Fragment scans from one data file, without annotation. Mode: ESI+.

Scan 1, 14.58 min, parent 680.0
435.1;13 457.0;21 536.3;6 634.3;9 635.2;100 636.2;19 660.2;33 661.2;36 662.2;23 663.2;12

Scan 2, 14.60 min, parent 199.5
139.0;20 153.1;17 154.0;22 155.0;68 156.0;23 170.1;31 171.0;24 181.1;100 182.0;74 191.1;51

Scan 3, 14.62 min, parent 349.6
230.1;11 259.0;17 289.1;43 290.0;78 303.3;17 305.1;20 306.1;22 331.1;100 332.1;81 340.2;23

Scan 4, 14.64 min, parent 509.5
329.1;94 364.1;15 365.2;16 419.2;18 475.2;100 476.3;15 490.2;35 491.1;96 492.1;27 493.1;32

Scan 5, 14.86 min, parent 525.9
314.2;31 323.2;26 341.2;100 481.2;12 482.1;9 506.2;31 507.1;63 508.1;30 509.1;42 516.1;14

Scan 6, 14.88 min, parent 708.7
365.2;24 561.1;18 592.3;31 663.3;32 664.1;15 677.1;19 689.2;81 690.2;100 691.2;71 692.1;28

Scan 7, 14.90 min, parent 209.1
69.9;11 83.9;43 124.9;68 152.9;32 165.9;12 166.9;10 181.0;100 189.9;44 190.9;24 191.9;22

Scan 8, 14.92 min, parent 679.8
435.1;11 456.9;24 534.1;8 565.1;7 634.2;12 635.2;100 636.4;25 660.2;48 661.2;47 662.2;29

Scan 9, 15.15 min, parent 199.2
137.9;42 152.0;2 152.9;9 154.0;100 155.0;23 163.8;3 170.0;4 180.0;12 180.9;92 182.0;4

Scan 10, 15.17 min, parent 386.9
249.1;54 271.1;10 326.1;12 342.2;16 343.1;13 368.1;72 369.1;100 370.1;21 376.6;19 377.2;18

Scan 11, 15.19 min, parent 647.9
531.3;12 533.4;16 536.2;11 549.3;14 602.2;18 603.3;17 628.3;70 629.3;100 630.4;51 637.4;21

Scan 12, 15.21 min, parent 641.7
453.1;12 513.2;14 527.1;11 543.2;8 545.3;9 596.3;12 622.2;23 623.1;100 624.2;61 625.3;12

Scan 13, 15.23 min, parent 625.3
321.8;5 453.0;15 454.2;29 492.3;5 495.2;100 513.2;24 596.4;68 607.3;25 609.3;5

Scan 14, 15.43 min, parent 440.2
211.0;34 229.1;100 244.1;25 324.1;55 325.1;16 326.1;81 342.1;18 421.2;31 422.2;27 423.1;29

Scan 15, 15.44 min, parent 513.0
296.1;8 332.1;6 365.1;6 381.0;14 400.5;8 468.3;10 494.0;100 495.1;34 496.1;10 502.7;7

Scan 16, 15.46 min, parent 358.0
146.9;15 211.0;12 229.2;16 301.1;13 313.0;14 339.0;100 340.1;96 341.1;33 348.1;29 348.7;12

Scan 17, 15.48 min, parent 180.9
118.9;99 125.0;94 134.0;52 135.8;58 136.9;34 151.9;37 153.0;100 153.9;58 162.0;52 163.0;40

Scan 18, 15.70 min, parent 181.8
69.9;7 118.8;32 124.9;18 136.0;31 139.8;27 152.9;23 153.9;15 162.9;7 163.9;12 164.9;100

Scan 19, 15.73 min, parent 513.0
296.2;8 332.1;6 381.1;12 398.3;6 400.1;6 468.2;9 494.1;100 495.1;29 496.1;11 502.7;6

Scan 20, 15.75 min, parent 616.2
247.1;18 351.2;8 369.3;14 376.2;8 500.3;11 518.2;21 580.2;14 597.2;100 598.2;46 599.2;8

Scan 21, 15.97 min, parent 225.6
128.9;5 164.9;4 168.9;4 179.0;3 195.1;6 197.1;16 198.2;3 207.0;18 208.0;10 209.0;100

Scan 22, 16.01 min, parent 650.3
405.2;7 507.2;14 536.3;100 552.2;7 589.3;12 603.4;10 605.3;9 631.3;48 632.2;12 633.2;12

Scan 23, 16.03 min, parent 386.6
249.0;52 287.2;36 341.1;22 342.1;16 367.2;89 368.2;100 369.2;27 376.2;30 376.7;23 377.3;15

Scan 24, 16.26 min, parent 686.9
556.4;10 564.0;12 573.2;31 641.2;20 643.3;11 667.3;42 668.2;74 669.3;100 670.4;11 676.5;11

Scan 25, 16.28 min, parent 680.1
435.2;5 457.0;16 565.2;3 635.3;100 636.3;30 660.3;10 661.2;21 662.2;17 663.3;6 669.8;4

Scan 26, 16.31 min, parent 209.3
69.9;12 83.8;42 124.9;74 152.9;31 166.0;10 167.0;10 181.0;100 189.9;48 190.9;23 192.1;21

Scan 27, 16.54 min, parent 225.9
128.9;5 134.8;3 164.8;5 179.0;2 195.0;4 197.1;11 198.1;3 207.0;20 208.0;8 209.1;100

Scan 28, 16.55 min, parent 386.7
249.1;63 287.2;36 326.1;13 342.2;17 367.2;55 368.1;100 369.2;31 376.1;15 376.7;28 377.4;27

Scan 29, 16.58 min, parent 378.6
230.9;52 232.0;12 249.1;26 317.9;13 332.1;11 334.1;16 359.2;25 360.1;100 361.1;38 368.4;22

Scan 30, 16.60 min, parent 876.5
755.1;8 762.3;9 831.3;23 832.3;19 845.5;10 853.5;13 857.2;90 858.3;66 859.3;100 860.3;9

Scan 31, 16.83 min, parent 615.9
247.1;30 376.1;14 500.3;19 518.2;27 571.3;14 580.4;21 596.9;32 597.4;100 598.2;74 599.3;26

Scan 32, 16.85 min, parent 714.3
566.2;10 567.2;14 598.3;13 599.3;13 669.3;43 670.3;13 671.2;12 695.1;97 696.1;100 697.1;48

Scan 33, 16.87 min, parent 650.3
405.3;9 507.2;15 522.2;6 536.3;100 537.2;28 589.3;11 603.3;8 631.3;40 632.3;26 633.2;16

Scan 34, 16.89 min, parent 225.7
129.0;5 130.0;3 165.0;3 169.0;4 179.1;4 195.1;5 197.1;15 207.0;22 208.0;10 209.0;100

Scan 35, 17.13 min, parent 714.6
566.0;11 582.1;11 598.3;17 669.3;49 670.3;12 671.2;12 695.1;87 696.2;100 697.2;34 698.2;20

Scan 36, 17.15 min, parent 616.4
247.1;22 351.2;9 369.2;20 500.3;12 518.4;20 571.3;8 580.4;13 597.3;100 598.3;62 599.3;29

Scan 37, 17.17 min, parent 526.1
244.9;14 323.1;28 341.2;100 365.0;17 481.2;17 507.1;68 508.2;64 509.2;64 515.7;14 516.4;16

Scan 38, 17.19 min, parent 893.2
550.1;23 746.3;16 777.4;9 848.4;27 849.1;11 869.6;14 873.2;14 874.1;100 875.1;96 876.3;25

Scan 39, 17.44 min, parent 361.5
214.0;23 229.0;9 231.0;9 245.0;23 263.0;9 272.0;31 281.0;100 342.1;25 343.1;44 344.1;22

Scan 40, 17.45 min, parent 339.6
212.2;5 240.1;6 268.1;5 303.2;46 304.2;12 321.1;100 322.1;32 323.1;5 330.4;6 331.1;5

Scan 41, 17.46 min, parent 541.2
403.2;48 427.2;17 479.2;16 496.2;31 497.2;18 522.1;100 523.1;89 524.1;36 531.3;30 531.9;13

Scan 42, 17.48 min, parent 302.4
186.0;12 216.9;19 243.0;32 245.0;16 258.9;77 260.0;20 283.1;100 284.0;78 285.0;55 286.1;11

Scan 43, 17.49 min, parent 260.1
191.0;11 192.0;3 217.0;100 218.0;37 219.0;3 241.0;4

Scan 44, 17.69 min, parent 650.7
405.3;8 507.3;14 536.2;100 537.3;9 552.4;7 589.3;9 603.3;9 631.3;33 632.3;15 633.2;13

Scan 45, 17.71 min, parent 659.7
556.3;15 557.2;85 558.3;17 561.3;17 596.3;53 597.3;14 614.3;32 640.3;100 641.2;52 642.3;16

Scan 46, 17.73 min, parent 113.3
67.9;3 69.0;6 69.8;72 71.8;28 82.9;69 83.8;100 84.9;51 85.9;18 94.9;62 95.9;40

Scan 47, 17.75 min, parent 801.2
741.4;15 742.3;15 756.4;32 757.4;13 770.2;18 777.8;17 778.5;15 782.2;100 783.2;67 784.4;20

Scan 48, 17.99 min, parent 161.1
112.9;22 113.9;100 115.0;21 117.9;22 129.9;78 132.0;30 133.0;41 142.0;29 143.0;64 144.0;33

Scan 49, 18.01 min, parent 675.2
504.2;11 546.3;17 573.3;11 612.3;18 629.4;12 630.3;14 656.2;40 657.3;100 658.2;32 659.3;9

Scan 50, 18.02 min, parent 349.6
230.0;23 289.0;58 290.0;36 305.2;25 306.1;19 326.4;18 331.1;100 332.0;89 333.1;19 340.0;36

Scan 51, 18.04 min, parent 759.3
344.2;13 588.3;91 643.3;13 714.2;25 715.2;20 723.1;16 728.4;18 740.2;100 741.3;87 742.3;18

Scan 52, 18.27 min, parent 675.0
546.3;22 572.2;44 573.4;13 611.2;55 612.2;23 629.3;27 655.3;57 656.3;42 657.3;100 658.3;27

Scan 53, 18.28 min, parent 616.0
247.1;10 369.2;10 500.3;13 518.3;25 571.3;7 580.4;13 597.2;100 598.2;43 599.3;10 606.3;4

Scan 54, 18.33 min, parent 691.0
544.4;11 562.4;15 575.4;39 576.3;12 578.2;10 646.3;15 671.4;24 672.3;55 673.3;100 674.4;26

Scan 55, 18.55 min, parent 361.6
214.0;20 245.0;18 249.0;18 263.0;16 272.0;27 281.0;100 342.0;14 343.1;35 344.0;58 353.2;14

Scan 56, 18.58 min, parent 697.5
550.1;21 568.1;19 597.3;7 598.2;5 651.3;13 652.3;61 653.3;14 678.2;38 679.3;100 680.2;19

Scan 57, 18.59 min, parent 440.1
211.0;38 229.1;100 244.1;34 324.1;70 326.1;66 342.2;24 421.2;31 422.1;32 423.1;22 430.3;20

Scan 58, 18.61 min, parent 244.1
129.0;3 130.1;8 146.9;100 198.3;11 226.1;8 227.1;100

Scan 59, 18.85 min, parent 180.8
118.9;100 124.9;99 134.0;63 136.0;45 137.0;34 152.1;34 153.0;99 154.0;74 162.0;45 163.0;40

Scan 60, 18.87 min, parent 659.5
556.3;13 557.3;100 558.2;18 561.3;10 596.3;54 597.4;11 614.2;28 640.3;99 641.2;44 642.3;16

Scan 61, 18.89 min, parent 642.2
402.3;23 512.1;44 539.4;27 558.2;32 570.4;26 597.3;48 597.9;62 623.4;100 624.4;37 625.3;21

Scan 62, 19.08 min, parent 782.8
582.3;79 636.4;15 664.3;89 665.3;19 681.4;21 682.3;40 747.4;20 763.2;36 764.4;94 765.4;100

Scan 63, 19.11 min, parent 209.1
69.9;12 83.8;38 124.9;67 152.8;29 166.0;12 166.9;12 181.0;100 189.9;36 190.9;27 191.9;20

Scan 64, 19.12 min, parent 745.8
616.4;12 630.2;10 649.3;21 680.4;14 700.2;23 701.3;18 709.2;13 726.3;83 727.3;100 728.3;52

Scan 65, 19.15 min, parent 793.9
591.3;83 679.4;31 693.3;9 748.3;9 749.2;23 763.3;15 774.3;53 775.2;100 776.3;55 777.3;10

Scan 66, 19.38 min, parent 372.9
192.0;22 282.2;12 312.1;8 328.2;20 329.0;8 354.1;100 355.1;77 356.1;17 362.7;12 363.5;14

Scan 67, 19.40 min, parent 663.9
441.0;56 549.3;26 550.2;11 566.3;12 618.3;15 619.2;13 644.3;60 645.2;100 646.2;54 647.2;22

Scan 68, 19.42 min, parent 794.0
591.4;37 592.3;30 676.3;23 680.3;17 750.3;21 757.1;19 763.6;19 775.1;48 776.2;100 777.2;61

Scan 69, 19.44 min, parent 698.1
550.3;10 568.2;14 597.3;8 651.3;7 652.2;26 653.2;14 678.3;20 679.3;100 680.3;34 681.3;7

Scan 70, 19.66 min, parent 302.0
217.1;22 241.0;10 242.9;25 256.1;14 258.9;79 260.0;11 271.1;10 273.2;10 283.0;100 284.0;54

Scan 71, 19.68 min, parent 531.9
229.2;30 286.2;18 302.1;24 376.3;18 487.2;18 512.3;44 513.1;100 514.2;76 515.2;41 521.8;22

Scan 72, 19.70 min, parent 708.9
425.1;12 592.3;21 593.3;13 594.3;13 663.2;17 689.3;70 690.4;100 691.4;32 692.2;14 698.4;10

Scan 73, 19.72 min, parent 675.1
546.3;18 572.3;16 573.3;15 611.4;15 612.2;22 629.4;17 630.3;13 655.3;17 656.3;45 657.3;100

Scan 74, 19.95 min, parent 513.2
296.0;19 332.0;10 366.1;12 381.0;20 400.2;14 416.2;14 468.2;15 494.0;100 495.1;63 496.1;24

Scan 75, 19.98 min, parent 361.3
213.9;47 230.9;18 245.1;27 249.1;15 281.0;50 317.2;14 342.0;40 343.0;100 344.0;48 351.8;21

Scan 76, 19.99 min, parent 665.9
549.3;16 552.3;100 553.1;24 619.2;16 620.4;16 621.3;18 646.3;72 647.3;100 648.2;40 655.7;15

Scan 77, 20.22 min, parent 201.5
154.9;19 155.5;27 158.0;16 159.0;17 170.3;58 173.0;45 183.0;65 184.1;29 191.4;100 192.1;37

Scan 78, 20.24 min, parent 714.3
567.3;11 598.4;19 599.2;10 649.3;12 669.4;32 670.4;20 695.0;82 696.2;100 697.2;32 704.1;14

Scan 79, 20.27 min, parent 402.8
265.0;19 274.2;18 342.2;14 358.1;26 384.1;100 385.1;52 386.3;12 392.7;37 393.3;14 393.9;14

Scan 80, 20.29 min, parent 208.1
124.9;12 162.0;38 165.0;10 165.9;10 179.0;22 180.0;8 181.1;13 188.9;25 190.0;100 190.9;14

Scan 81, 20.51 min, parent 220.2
116.8;47 132.8;34 158.9;41 161.0;8 176.0;100 176.9;34 191.0;7 201.0;25 202.1;29 203.0;18

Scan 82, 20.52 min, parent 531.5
229.1;61 302.1;32 338.9;23 376.2;27 399.0;37 512.2;100 513.2;55 514.2;41 515.1;20 521.2;23

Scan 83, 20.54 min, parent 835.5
720.3;15 737.2;11 774.3;7 790.5;17 791.4;17 804.4;7 813.4;7 816.2;74 817.3;100 818.4;28

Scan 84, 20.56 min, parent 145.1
83.9;33 97.9;64 98.9;34 102.9;100 113.9;34 116.0;34 117.0;63 117.9;48 126.0;41 126.9;37

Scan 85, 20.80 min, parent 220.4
116.9;44 132.8;33 158.8;12 161.0;14 176.0;100 177.0;41 193.2;11 202.0;24 203.0;28 204.0;13

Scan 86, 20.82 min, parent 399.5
250.0;100 268.2;9 284.1;12 286.2;13 298.1;40 339.0;10 380.1;62 381.1;77 382.0;50 390.0;18

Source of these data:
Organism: Streptomyces coelicolor
Instrument: LTQ FT
Preparation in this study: nanoDESI-MS directly from colonies on agar; polar and non-polar extraction solvents; LTQ FT instrument.
Material: colony on agar
Treatment: untreated control
Time: day 4
Method: nanoDESI-MS polar
Study: Streptomyces coelicolor vs. bacterial signaling molecules
